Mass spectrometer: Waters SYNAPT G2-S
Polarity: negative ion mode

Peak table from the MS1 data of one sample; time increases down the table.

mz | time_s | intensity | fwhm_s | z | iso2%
243.992 | 103 | 2.7e3 | 6 | - | -
243.135 | 103 | 2.4e3 | 5 | - | -
342.083 | 103 | 2.1e3 | 4 | - | -
115.040 | 103 | 2.1e3 | 4 | - | -
283.044 | 103 | 2.0e3 | 7 | - | -
491.142 | 103 | 1.7e3 | 9 | - | -
352.069 | 103 | 1.4e3 | 9 | - | -
169.014 | 103 | 1.4e3 | 3 | - | -
211.061 | 103 | 1.3e3 | 4 | - | -
375.090 | 103 | 1.3e3 | 4 | - | -
260.023 | 103 | 1.2e3 | 13 | - | -
332.146 | 103 | 9.8e2 | 14 | - | -
340.105 | 103 | 9.5e2 | 12 | - | -
299.041 | 103 | 8.8e2 | 6 | - | -
164.035 | 103 | 7.8e2 | 5 | - | -
173.045 | 104 | 4.9e3 | 4 | - | -
142.050 | 104 | 4.5e3 | 5 | - | -
303.120 | 104 | 4.4e3 | 6 | - | -
252.088 | 104 | 3.2e3 | 4 | - | -
339.075 | 104 | 2.8e3 | 4 | - | -
256.083 | 104 | 2.7e3 | 4 | - | -
351.128 | 104 | 2.0e3 | 10 | - | -
245.114 | 104 | 2.0e3 | 7 | - | -
246.008 | 104 | 1.8e3 | 8 | - | -
398.110 | 104 | 1.6e3 | 9 | - | -
129.056 | 104 | 1.5e3 | 6 | - | -
227.067 | 104 | 1.4e3 | 5 | - | -
187.061 | 104 | 1.1e3 | 10 | - | -
267.099 | 104 | 1.1e3 | 6 | - | -
287.038 | 104 | 8.1e2 | 15 | - | -
155.034 | 104 | 7.2e2 | 6 | - | -
265.083 | 105 | 4.9e3 | 3 | - | -
277.084 | 105 | 4.1e3 | 5 | - | -
625.102 | 105 | 3.8e3 | 5 | - | -
103.003 | 105 | 3.7e3 | 4 | - | -
347.146 | 105 | 3.7e3 | 9 | - | -
341.090 | 105 | 3.7e3 | 6 | - | -
425.076 | 105 | 3.4e3 | 4 | - | -
123.045 | 105 | 2.2e3 | 7 | - | -
159.031 | 105 | 2.1e3 | 4 | - | -
117.019 | 105 | 2.1e3 | 3 | - | -
157.014 | 105 | 2.0e3 | 6 | - | -
273.109 | 105 | 1.8e3 | 7 | - | -
246.098 | 105 | 1.6e3 | 5 | - | -
304.064 | 105 | 1.5e3 | 5 | - | -
533.152 | 105 | 1.5e3 | 5 | - | -
169.050 | 105 | 1.4e3 | 6 | - | -
292.050 | 105 | 1.2e3 | 5 | - | -
115.003 | 105 | 1.0e3 | 5 | - | -
271.046 | 105 | 9.8e2 | 6 | - | -
400.982 | 105 | 8.6e2 | 4 | - | -
433.099 | 105 | 7.9e2 | 5 | - | -
366.084 | 106 | 5.6e3 | 3 | - | -
139.040 | 106 | 4.9e3 | 9 | - | -
276.055 | 106 | 4.8e3 | 5 | - | -
162.023 | 106 | 4.4e3 | 9 | - | -
183.066 | 106 | 4.1e3 | 4 | - | -
305.045 | 106 | 3.8e3 | 6 | - | -
232.029 | 106 | 3.5e3 | 8 | - | -
317.136 | 106 | 3.4e3 | 5 | - | -
320.081 | 106 | 3.3e3 | 4 | - | -
466.061 | 106 | 3.2e3 | 3 | - | -
218.013 | 106 | 2.4e3 | 5 | - | -
373.116 | 106 | 2.2e3 | 13 | - | -
377.108 | 106 | 2.0e3 | 11 | - | -
261.056 | 106 | 1.7e3 | 5 | - | -
241.046 | 106 | 1.7e3 | 10 | - | -
262.039 | 106 | 1.5e3 | 4 | - | -
349.113 | 106 | 1.4e3 | 8 | - | -
565.179 | 106 | 1.4e3 | 6 | - | -
435.025 | 106 | 1.3e3 | 11 | - | -
341.147 | 106 | 1.2e3 | 9 | - | -
313.142 | 106 | 1.1e3 | 8 | - | -
209.057 | 106 | 9.5e2 | 9 | - | -
361.078 | 106 | 9.1e2 | 8 | - | -
531.101 | 106 | 8.6e2 | 5 | - | -
381.048 | 106 | 8.3e2 | 15 | - | -
290.034 | 107 | 5.4e3 | 3 | - | -
208.958 | 107 | 3.7e3 | 6 | - | -
319.060 | 107 | 3.7e3 | 6 | - | -
345.083 | 107 | 3.5e3 | 5 | - | -
383.104 | 107 | 2.8e3 | 3 | - | -
200.092 | 107 | 1.5e3 | 4 | - | -
364.106 | 107 | 1.3e3 | 7 | - | -
150.056 | 107 | 1.3e3 | 10 | - | -
360.039 | 107 | 1.3e3 | 6 | - | -
466.100 | 107 | 1.1e3 | 5 | - | -
348.087 | 107 | 1.1e3 | 6 | - | -
279.017 | 107 | 1.0e3 | 13 | - | -
431.120 | 107 | 9.7e2 | 7 | - | -
356.099 | 107 | 5.9e2 | 21 | - | -
359.062 | 108 | 4.6e3 | 6 | - | -
414.109 | 108 | 4.4e3 | 4 | - | -
350.056 | 108 | 4.3e3 | 3 | - | -
449.095 | 108 | 4.0e3 | 5 | 1 | -
329.087 | 108 | 4.0e3 | 6 | - | -
343.104 | 108 | 3.9e3 | 5 | - | -
310.097 | 108 | 3.7e3 | 6 | - | -
178.984 | 108 | 3.6e3 | 6 | - | -
403.124 | 108 | 3.1e3 | 7 | - | -
